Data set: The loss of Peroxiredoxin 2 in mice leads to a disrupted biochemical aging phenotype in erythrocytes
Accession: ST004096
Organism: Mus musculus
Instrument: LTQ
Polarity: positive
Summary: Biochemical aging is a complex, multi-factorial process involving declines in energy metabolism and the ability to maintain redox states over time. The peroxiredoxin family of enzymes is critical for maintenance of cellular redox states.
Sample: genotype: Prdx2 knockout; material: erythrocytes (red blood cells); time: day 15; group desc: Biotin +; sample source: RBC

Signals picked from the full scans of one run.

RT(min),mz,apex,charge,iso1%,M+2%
4.61,856.4,1.1e4,-,-,-
4.61,581.3,1.1e4,-,-,-
4.62,407.4,2.1e4,-,-,-
4.62,601.7,1.5e4,1,33,-
4.62,439.4,1.4e4,-,-,-
4.62,360.2,1.4e4,-,-,-
4.62,599.8,1.3e4,-,-,-
4.63,431.2,6.4e4,1,20,-
4.63,333.0,6.4e4,1,31,-
4.63,269.2,6.0e4,-,-,-
4.63,337.2,4.8e4,-,-,-
4.63,313.2,4.4e4,-,-,-
4.63,606.2,3.0e4,-,-,-
4.63,270.2,2.9e4,-,-,-
4.63,312.3,1.8e4,-,-,-
4.63,345.2,1.5e4,-,-,-
4.63,398.1,1.4e4,-,-,-
4.63,596.9,9.7e3,-,-,-
4.63,267.2,2.5e4,-,-,-
4.63,322.3,1.8e4,-,-,-
4.63,604.1,1.8e4,-,-,-
4.63,414.3,1.2e4,-,-,-
4.63,618.2,1.2e4,-,-,-
4.63,341.2,1.1e4,-,-,-
4.63,803.4,9.9e3,-,-,-
4.64,177.0,6.0e4,-,-,-
4.64,211.1,3.6e4,-,-,-
4.64,261.2,3.0e4,-,-,-
4.64,246.1,2.9e4,-,-,-
4.64,493.9,1.6e4,-,-,-
4.64,266.1,1.6e4,-,-,-
4.64,620.9,1.2e4,-,-,-
4.65,628.8,2.3e4,1,47,-
4.65,290.2,2.0e4,-,-,-
4.65,138.2,1.8e4,-,-,-
4.65,507.3,1.3e4,-,-,-
4.65,640.4,1.1e4,-,-,-
4.65,623.6,1.1e4,-,-,-
4.65,546.8,9.7e3,-,-,-
4.65,403.2,1.7e4,-,-,-
